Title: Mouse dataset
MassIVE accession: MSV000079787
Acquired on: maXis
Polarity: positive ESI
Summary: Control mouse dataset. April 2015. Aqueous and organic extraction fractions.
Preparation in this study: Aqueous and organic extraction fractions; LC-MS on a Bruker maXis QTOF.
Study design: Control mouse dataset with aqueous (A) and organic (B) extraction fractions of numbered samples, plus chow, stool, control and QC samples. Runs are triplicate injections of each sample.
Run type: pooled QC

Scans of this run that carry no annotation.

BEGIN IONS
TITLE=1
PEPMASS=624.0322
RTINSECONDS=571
622.0297 999
540.0059 114
477.9885 59
558.0165 42
393.9697 30
413.9769 29
624.0310 25
455.9882 24
475.9940 20
END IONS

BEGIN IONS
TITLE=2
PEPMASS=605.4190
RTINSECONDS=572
605.4214 999
477.2233 218
104.1053 162
486.3077 141
506.2946 138
184.0695 136
270.1367 121
335.1899 115
320.1083 111
398.1986 108
479.0452 108
230.0312 107
290.6860 107
361.2502 107
326.2729 105
311.3174 104
383.0320 104
488.7554 104
155.0309 102
445.9484 102
301.1465 99
337.3332 99
END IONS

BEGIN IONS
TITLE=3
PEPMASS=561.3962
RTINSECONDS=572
561.3959 999
136.9314 83
477.2258 77
495.2329 77
299.0450 73
481.2737 71
237.1825 68
226.9415 67
187.1396 64
209.0818 64
327.1648 64
341.0977 64
184.0729 63
322.9955 63
104.1071 61
138.0132 61
449.5068 61
137.0959 60
243.9860 59
341.2116 59
147.1109 58
264.9218 58
END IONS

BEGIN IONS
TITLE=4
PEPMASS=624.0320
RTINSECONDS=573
622.0284 999
540.0054 122
477.9860 46
558.0135 45
624.0323 33
475.9933 32
455.9881 26
393.9702 26
541.0055 22
END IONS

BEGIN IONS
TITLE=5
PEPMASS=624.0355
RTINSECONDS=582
622.0291 999
540.0045 118
558.0162 55
477.9884 49
475.9932 41
393.9703 38
624.0321 35
455.9879 32
END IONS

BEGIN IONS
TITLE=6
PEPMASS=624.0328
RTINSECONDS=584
622.0291 999
540.0055 119
477.9872 57
558.0167 46
475.9927 38
393.9682 32
455.9886 31
624.0332 25
415.9738 23
331.9511 23
541.0060 20
END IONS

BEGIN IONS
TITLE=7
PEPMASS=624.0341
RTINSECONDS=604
622.0287 999
540.0046 132
558.0153 58
477.9900 39
475.9908 35
393.9697 30
415.9709 29
455.9876 27
413.9755 26
624.0329 22
END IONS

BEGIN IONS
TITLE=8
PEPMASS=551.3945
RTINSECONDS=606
337.2047 999
319.1944 952
131.0005 868
197.1166 785
374.2583 777
374.7575 739
243.1422 600
369.3372 345
263.2366 273
375.2600 265
393.2314 263
112.0266 243
206.1264 195
245.2250 190
264.2373 187
320.1932 180
184.0714 178
457.2238 167
338.2090 162
149.0128 158
155.0155 158
223.0457 140
END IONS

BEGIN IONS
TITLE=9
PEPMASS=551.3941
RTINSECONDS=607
374.2545 999
319.1916 899
197.1159 893
131.0008 881
337.2055 819
243.1388 816
374.7613 770
369.3345 719
184.0736 620
149.0122 426
223.0441 377
263.2389 361
393.2248 361
320.1982 345
206.1265 328
112.0274 312
375.2671 312
109.1045 284
338.2051 264
370.3388 245
376.2462 245
104.1074 243
END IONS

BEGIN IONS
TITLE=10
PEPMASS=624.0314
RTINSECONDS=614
622.0287 999
540.0059 146
477.9893 65
558.0157 58
393.9701 37
475.9932 32
624.0308 29
455.9858 29
413.9783 25
541.0055 23
415.9719 22
END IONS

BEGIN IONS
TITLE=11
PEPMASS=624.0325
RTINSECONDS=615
622.0287 999
540.0051 157
477.9890 50
558.0143 40
475.9935 37
415.9704 35
624.0322 29
413.9766 23
541.0082 21
455.9892 21
END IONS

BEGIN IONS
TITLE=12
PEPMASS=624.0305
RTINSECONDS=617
622.0294 999
540.0042 113
477.9886 50
558.0160 44
393.9704 36
475.9948 33
624.0331 31
413.9771 26
455.9876 26
415.9726 25
541.0076 23
END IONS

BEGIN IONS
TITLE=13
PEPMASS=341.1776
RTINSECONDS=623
341.1787 999
317.1775 276
232.0716 168
193.0564 166
205.0525 150
211.0558 139
105.0004 128
301.2024 123
141.0681 116
335.1916 116
163.0403 109
251.0857 109
171.0319 106
159.0411 100
187.1612 94
261.1098 93
185.1367 86
98.9776 85
292.2011 84
178.1113 82
227.1004 78
197.1194 77
END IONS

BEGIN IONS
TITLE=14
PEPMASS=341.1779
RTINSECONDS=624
341.1763 999
110.9733 202
319.2159 161
223.0625 156
335.1934 156
317.1755 150
105.0706 148
303.1302 137
131.0854 121
233.0808 121
251.0970 119
245.0838 114
119.0833 112
185.1384 107
129.9921 105
184.0371 102
115.0547 84
301.2052 82
210.1132 80
263.0905 80
302.2007 80
105.0019 77
END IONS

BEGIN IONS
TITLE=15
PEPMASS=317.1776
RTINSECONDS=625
317.1786 999
145.1008 261
119.0864 188
107.0839 184
157.1005 177
279.2278 161
261.1133 136
183.1103 132
221.1122 132
131.0893 131
129.0671 129
156.0908 127
144.0941 124
209.1335 124
147.1253 122
105.0715 120
201.8530 120
149.0629 115
240.9612 115
116.0253 111
226.0042 111
159.0763 109
END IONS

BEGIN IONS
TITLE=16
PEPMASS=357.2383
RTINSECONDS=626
317.1776 999
318.1862 320
335.1876 260
331.2056 197
95.0814 172
133.1004 172
155.0003 172
215.0255 162
164.9977 160
123.1147 157
140.9909 157
342.1799 155
149.0143 148
166.9987 147
266.1606 147
185.0100 145
270.1137 136
135.1143 126
175.9970 125
179.0502 120
131.0835 118
207.0778 118
END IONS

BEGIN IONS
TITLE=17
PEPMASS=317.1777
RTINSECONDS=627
317.1770 999
159.1119 220
119.0835 203
131.0849 144
128.9821 138
147.1132 132
182.1124 108
110.9745 102
145.1013 100
137.0912 99
147.0512 97
211.9317 97
133.0872 94
119.0177 93
121.0981 93
235.0982 93
152.0077 91
184.9380 91
260.9363 91
161.1009 90
184.0756 90
184.9055 88
END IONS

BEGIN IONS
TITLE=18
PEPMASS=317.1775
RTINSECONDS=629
317.1761 999
119.0844 206
110.9740 148
147.1158 117
255.0896 110
95.0981 108
281.1259 99
157.1071 98
105.0028 96
107.0809 96
109.1049 96
180.0451 95
186.1336 92
122.9780 90
130.9355 86
185.1222 86
267.1716 83
271.0961 83
315.2593 83
169.0943 81
193.0528 81
249.3026 81
END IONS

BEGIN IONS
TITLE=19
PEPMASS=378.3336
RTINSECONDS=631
378.3310 999
317.1785 291
337.1977 193
159.0289 125
169.0504 118
161.0580 116
256.9878 116
335.1886 116
117.0729 115
157.0972 115
111.0822 113
265.7845 110
238.0387 108
278.1218 108
151.1136 106
225.1436 106
95.0845 104
135.1155 103
139.0745 103
234.0423 103
257.0867 103
314.2074 103
END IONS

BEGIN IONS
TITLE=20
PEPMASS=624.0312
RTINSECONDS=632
622.0283 999
540.0052 128
477.9891 48
558.0133 48
475.9922 37
455.9854 31
393.9690 30
413.9740 24
624.0317 23
415.9719 22
END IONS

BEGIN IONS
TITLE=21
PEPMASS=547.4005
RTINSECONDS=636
311.1882 999
293.1770 766
329.1966 494
312.1891 269
294.1783 104
545.4045 92
330.2077 80
210.1739 75
251.1379 75
545.3013 74
475.1979 71
257.0800 70
343.1904 68
465.0872 68
154.0067 67
409.1426 67
479.1454 67
293.2278 66
381.1879 66
292.0380 65
331.2021 65
437.0122 65
END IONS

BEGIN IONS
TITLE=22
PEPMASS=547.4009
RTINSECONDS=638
311.1892 999
293.1773 932
329.2009 357
312.1928 266
330.1978 243
294.1872 219
147.0288 164
321.2105 163
110.9751 157
443.2476 152
337.2067 146
488.2809 140
319.1847 135
245.7424 128
545.3990 128
439.8291 119
376.2652 103
293.2214 102
461.2615 102
145.9857 97
269.7541 97
193.9968 96
END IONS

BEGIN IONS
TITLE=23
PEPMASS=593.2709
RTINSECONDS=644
593.2719 999
533.2500 206
534.2575 156
184.0761 132
461.2385 64
430.5005 61
305.9783 58
237.1426 55
341.1592 55
288.8464 53
298.1749 53
334.0732 53
453.6981 52
180.1411 51
471.2149 51
170.0298 48
216.9972 48
281.9607 48
506.2537 48
507.2370 48
355.1295 47
367.2172 47
END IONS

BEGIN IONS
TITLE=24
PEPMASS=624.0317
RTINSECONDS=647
622.0291 999
540.0046 120
477.9863 41
558.0176 37
624.0329 29
475.9940 28
393.9679 23
455.9855 20
END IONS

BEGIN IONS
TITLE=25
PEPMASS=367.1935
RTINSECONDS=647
367.1927 999
128.9843 131
232.0747 128
98.9743 108
209.0460 104
197.0452 90
237.0773 82
299.1802 78
311.1945 77
191.0349 76
181.0534 75
227.0578 75
231.1373 67
210.0551 65
239.1236 65
329.2488 62
324.3203 59
161.1035 59
229.9286 58
91.0565 57
217.9952 57
313.1378 57
END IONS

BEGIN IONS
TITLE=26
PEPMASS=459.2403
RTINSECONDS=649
367.1926 999
368.1973 348
369.2021 139
385.2060 136
237.0752 127
192.0502 92
121.0981 83
209.0606 83
120.0884 81
368.1140 81
267.0869 79
309.0985 77
386.2249 77
128.0725 76
174.9910 76
221.1152 76
324.1160 76
327.7233 76
344.8571 74
370.1827 74
241.0849 72
268.2069 72
END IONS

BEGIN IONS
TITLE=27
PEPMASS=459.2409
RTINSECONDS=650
367.1930 999
368.1963 310
457.3410 109
369.2120 78
339.2208 69
343.2144 66
131.0014 54
238.0752 53
378.1825 53
174.9751 52
98.9777 51
371.1768 51
166.9762 47
147.9884 47
202.1246 47
115.0413 45
173.0221 45
241.1127 45
369.1725 44
372.2226 44
120.0775 44
145.0998 44
END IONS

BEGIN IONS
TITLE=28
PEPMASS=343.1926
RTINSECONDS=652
343.1926 999
337.2050 246
319.1913 162
145.0343 113
111.9816 108
205.0477 107
338.2084 105
245.0776 104
219.0720 84
240.0662 84
138.0319 79
162.0091 79
161.0959 78
193.0970 78
251.0899 78
267.0836 77
281.2092 77
341.3182 76
202.0539 75
92.0620 74
119.0156 73
163.0437 73
END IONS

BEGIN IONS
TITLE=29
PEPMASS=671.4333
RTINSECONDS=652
367.1940 999
368.1976 256
343.1922 132
369.2022 53
385.2047 48
351.2166 35
361.1994 34
327.2144 26
END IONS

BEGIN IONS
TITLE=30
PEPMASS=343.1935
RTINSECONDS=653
343.1928 999
319.1911 547
337.2021 329
320.1959 282
211.0629 175
189.1610 139
321.2217 130
119.0838 129
338.2020 117
193.0498 114
245.0855 98
304.2126 98
196.1204 94
287.2371 94
107.0859 92
323.1891 92
236.1262 86
119.0158 85
132.0500 84
285.1175 84
322.2329 84
315.1807 80
END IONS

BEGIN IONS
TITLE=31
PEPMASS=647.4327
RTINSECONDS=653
343.1936 999
367.1939 608
344.1957 215
361.2044 213
368.1955 100
327.2154 83
362.2055 53
385.2005 41
369.1969 36
629.4444 32
345.1963 31
351.2166 24
END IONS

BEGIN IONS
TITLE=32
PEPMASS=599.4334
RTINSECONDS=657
337.2041 999
319.1935 850
543.3364 206
338.2080 203
320.1986 143
355.2135 117
397.3645 47
356.2151 37
339.2082 35
321.2094 34
341.3073 28
146.9820 27
544.3430 25
343.1832 24
320.1285 23
335.1895 22
322.1914 21
303.2149 20
END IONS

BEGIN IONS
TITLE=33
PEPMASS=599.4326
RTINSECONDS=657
337.2040 999
319.1944 686
338.2070 228
320.1952 166
543.3412 97
355.2145 79
303.2153 44
104.1078 43
146.9879 39
321.1960 32
317.1745 31
189.1598 26
356.2225 26
533.2943 25
339.2054 25
343.1962 24
321.2066 21
END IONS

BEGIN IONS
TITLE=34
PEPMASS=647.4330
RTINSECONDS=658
367.1926 999
343.1936 883
368.1943 267
344.1961 183
361.2058 168
327.2148 114
333.2340 86
362.2045 63
341.1741 48
629.4447 46
339.2745 34
630.4458 32
371.2175 30
328.2207 27
341.2136 25
351.2207 25
369.2277 24
345.1980 22
386.2132 22
505.0992 22
186.0848 22
189.1242 22
END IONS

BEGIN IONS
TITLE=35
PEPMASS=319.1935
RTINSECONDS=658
319.1932 999
110.9770 193
317.1766 179
205.1966 169
111.1207 153
275.1845 151
219.0868 137
197.1308 133
137.1332 129
168.9908 129
247.1485 125
203.0683 123
225.1076 123
128.9843 121
150.0731 121
178.1036 121
189.0394 121
299.1036 121
135.1131 117
163.0443 117
205.0724 117
264.0934 117
END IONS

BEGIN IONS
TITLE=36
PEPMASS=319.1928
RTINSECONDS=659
319.1919 999
297.1345 205
110.9704 186
128.9843 176
89.0320 144
107.0809 126
175.1517 126
109.1030 124
124.0884 122
147.1165 122
77.9418 117
221.0822 117
109.0650 113
175.0806 113
197.0497 113
245.0908 113
182.0561 111
185.0870 111
151.0472 109
138.0647 103
265.1726 103
160.0997 101
END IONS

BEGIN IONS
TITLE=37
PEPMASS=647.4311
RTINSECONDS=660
367.1931 999
343.1951 507
361.2004 240
368.1968 202
344.1967 191
333.2438 91
327.2228 85
629.4429 64
369.2009 57
645.4255 57
328.2238 57
385.2059 45
341.1873 44
319.2023 43
647.4266 40
552.2527 39
370.1774 38
305.2405 34
337.1740 34
351.2085 33
133.1025 32
223.0653 31
END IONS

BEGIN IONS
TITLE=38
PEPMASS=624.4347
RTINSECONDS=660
622.0283 999
343.1933 228
540.0049 156
558.0141 58
477.9887 54
361.2024 37
475.9950 36
455.9906 34
344.1980 33
393.9700 31
413.9771 28
331.9529 23
END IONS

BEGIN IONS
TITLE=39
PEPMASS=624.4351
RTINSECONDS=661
622.0284 999
540.0052 164
343.1941 151
477.9895 70
558.0151 58
344.1979 42
393.9692 40
475.9930 38
541.0128 36
361.2044 32
455.9879 32
415.9737 29
413.9739 29
331.9546 27
373.9633 23
END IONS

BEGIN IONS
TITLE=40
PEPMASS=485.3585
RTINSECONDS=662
485.3587 999
337.2032 172
367.1848 108
483.3816 107
483.3508 80
155.0831 71
184.1109 71
218.0070 71
310.7104 69
346.0966 69
369.2086 69
385.2205 69
224.1621 68
258.0927 68
258.1151 68
450.2501 68
149.0922 65
282.1815 65
483.2845 65
133.0758 64
157.1033 64
170.0844 64
END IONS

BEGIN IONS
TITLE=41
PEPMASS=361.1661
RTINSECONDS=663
337.2040 999
319.1922 838
338.2066 232
164.9960 219
321.2221 203
223.0251 174
178.0266 170
227.0438 167
323.1874 154
317.1067 147
183.0862 145
217.0138 143
153.0192 140
187.1179 140
167.0406 138
113.9935 134
215.0317 132
155.0211 130
261.2611 129
303.0785 129
192.9561 127
173.0196 125
END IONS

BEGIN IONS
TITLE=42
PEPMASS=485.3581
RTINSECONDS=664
485.3560 999
313.2681 127
369.2069 98
367.1946 80
319.1880 79
301.1346 69
343.1862 65
242.8373 63
428.7436 57
367.8090 56
304.9038 54
402.8911 54
121.1028 52
415.1510 52
158.0190 51
281.1661 51
127.0837 50
205.0554 49
308.9099 49
173.1427 47
174.0815 47
131.0928 46
END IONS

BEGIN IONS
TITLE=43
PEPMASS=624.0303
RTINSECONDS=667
622.0286 999
540.0057 130
558.0176 53
477.9856 50
455.9863 33
393.9687 31
475.9945 30
624.0319 24
343.1921 23
415.9695 22
413.9775 21
END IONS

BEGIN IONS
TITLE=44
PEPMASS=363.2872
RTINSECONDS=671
337.2061 999
319.1963 787
179.1417 634
363.2893 350
155.0022 279
228.9309 217
338.2068 217
320.1992 212
223.0716 184
273.2204 184
186.9892 167
221.0817 167
109.0600 165
111.0821 165
301.2001 162
226.0343 150
211.0260 148
251.0813 148
343.1946 148
123.1149 145
147.1197 145
183.0054 143
END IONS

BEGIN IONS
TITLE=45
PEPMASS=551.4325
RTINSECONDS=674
313.2038 999
331.2129 816
295.1933 753
332.2149 200
336.2085 162
314.2042 161
296.1966 158
257.2462 143
349.2256 131
549.4156 120
304.3757 109
242.0904 106
290.9916 104
184.0726 101
140.0808 99
349.9542 98
367.2327 98
376.3909 98
410.7345 98
531.9578 98
537.9741 98
341.3000 96
END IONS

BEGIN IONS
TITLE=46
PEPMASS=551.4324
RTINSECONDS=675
313.2032 999
295.1935 835
331.2126 658
257.2449 371
332.2155 267
314.2050 164
276.7202 142
362.2079 142
214.9703 137
89.0283 131
157.0995 129
247.0452 127
319.1477 127
349.2693 125
329.2022 123
373.0871 123
193.0860 121
295.2276 121
230.8923 119
311.1827 115
313.1567 113
363.0910 113
END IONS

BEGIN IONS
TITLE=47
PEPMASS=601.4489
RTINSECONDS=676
343.1936 999
345.2063 984
363.2244 823
344.1970 340
361.2033 235
341.3039 171
337.2039 159
319.1913 154
321.2262 152
362.1895 150
338.2064 140
346.2123 137
249.0921 128
286.0323 123
280.2425 120
341.2227 113
254.1908 112
595.2739 110
379.6857 108
202.9347 107
361.2409 107
271.2369 105
END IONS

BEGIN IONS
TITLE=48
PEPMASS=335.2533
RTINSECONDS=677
313.2042 999
295.1917 569
331.2138 446
314.2102 323
296.2024 234
193.0625 153
335.2495 145
123.1148 141
332.2144 139
110.9793 137
252.0629 133
159.0463 131
179.0716 131
171.0158 129
95.0864 127
158.0589 127
215.8671 125
294.1881 123
121.1025 121
247.0858 121
247.1703 121
145.1070 119
END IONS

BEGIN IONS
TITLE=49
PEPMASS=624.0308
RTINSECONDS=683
622.0292 999
540.0059 142
477.9874 54
558.0137 39
455.9843 32
475.9929 27
624.0322 26
331.9525 25
393.9691 20
END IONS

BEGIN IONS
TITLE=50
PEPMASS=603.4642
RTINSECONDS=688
339.2178 999
321.2073 665
357.2295 225
322.2094 184
340.2212 114
337.2039 100
319.1930 93
338.2054 59
358.2323 58
320.1971 46
325.2101 41
355.2093 31
341.2252 27
299.3409 24
519.3591 23
309.1194 23
301.1721 23
323.1988 23
346.8520 23
243.1455 22
596.2451 22
188.1236 21
END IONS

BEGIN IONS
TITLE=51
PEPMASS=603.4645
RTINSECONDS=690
339.2194 999
321.2105 692
357.2299 265
340.2217 202
322.2102 113
319.1938 110
337.2021 110
358.2336 60
320.1960 53
342.2302 33
341.2287 33
243.2901 29
305.2313 29
355.2012 28
543.3372 27
322.3948 26
313.0228 25
376.3192 24
288.1669 23
324.2127 23
362.2326 23
339.1622 22
END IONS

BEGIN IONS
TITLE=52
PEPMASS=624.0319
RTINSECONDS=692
622.0287 999
540.0047 122
477.9897 56
558.0154 48
393.9702 33
624.0302 27
475.9943 26
455.9845 22
413.9743 21
END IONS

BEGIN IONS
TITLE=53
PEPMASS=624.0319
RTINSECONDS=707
622.0284 999
540.0054 143
558.0167 49
477.9889 49
475.9949 36
624.0349 30
455.9855 29
393.9713 29
541.0096 22
413.9739 22
END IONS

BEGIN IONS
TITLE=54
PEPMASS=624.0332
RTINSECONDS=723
622.0284 999
540.0049 147
477.9883 57
475.9901 46
393.9683 39
558.0173 36
413.9771 33
624.0272 30
455.9867 27
415.9722 21
351.9588 21
END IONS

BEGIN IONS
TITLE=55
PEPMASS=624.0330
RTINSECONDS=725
622.0287 999
540.0051 107
477.9900 56
558.0146 44
393.9707 34
475.9931 28
455.9875 22
END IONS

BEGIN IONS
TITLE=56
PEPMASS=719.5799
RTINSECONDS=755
184.0711 999
538.5171 617
556.5267 363
282.2778 324
264.2663 256
520.5094 253
265.2751 214
318.2975 212
300.2847 207
185.0789 183
539.5222 171
109.1013 154
98.9914 149
191.0394 144
438.9866 141
522.9761 141
505.3184 132
414.0363 129
490.6582 119
184.8759 115
392.8435 115
502.5083 112
END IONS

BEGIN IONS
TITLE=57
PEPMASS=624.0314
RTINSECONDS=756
622.0282 999
540.0041 145
477.9883 58
558.0167 46
393.9696 41
475.9942 38
455.9855 36
624.0336 29
413.9747 27
415.9712 24
541.0056 20
END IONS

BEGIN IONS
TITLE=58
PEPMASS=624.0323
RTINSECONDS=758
622.0293 999
540.0056 158
477.9883 66
558.0159 52
393.9720 43
475.9911 40
624.0349 34
455.9853 30
541.0098 26
415.9711 26
413.9763 22
331.9538 21
END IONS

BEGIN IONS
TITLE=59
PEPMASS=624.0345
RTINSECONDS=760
622.0295 999
540.0049 144
558.0159 56
477.9879 50
475.9944 49
393.9702 38
624.0333 30
455.9874 29
415.9677 24
541.0074 23
331.9518 23
413.9744 21
END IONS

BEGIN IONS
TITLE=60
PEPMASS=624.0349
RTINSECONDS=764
622.0288 999
540.0065 118
558.0170 46
477.9890 45
475.9943 29
393.9678 27
624.0332 21
END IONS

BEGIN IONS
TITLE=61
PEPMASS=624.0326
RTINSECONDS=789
622.0288 999
540.0065 111
477.9904 46
558.0139 42
475.9933 36
393.9678 30
END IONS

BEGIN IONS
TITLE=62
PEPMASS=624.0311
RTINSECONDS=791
622.0295 999
540.0062 145
477.9899 61
558.0137 42
455.9861 36
393.9697 30
475.9917 29
624.0324 26
413.9744 20
END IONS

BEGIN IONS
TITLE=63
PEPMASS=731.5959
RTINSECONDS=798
184.0721 999
417.2703 105
109.1025 103
728.9906 95
158.1291 94
84.0193 91
447.7830 87
185.0758 86
233.1692 84
563.6152 84
669.3749 84
689.7063 84
669.4573 83
124.9987 82
66.9068 79
157.0223 77
266.2681 75
601.7498 75
493.7536 73
548.3594 73
174.1182 72
221.1374 72
END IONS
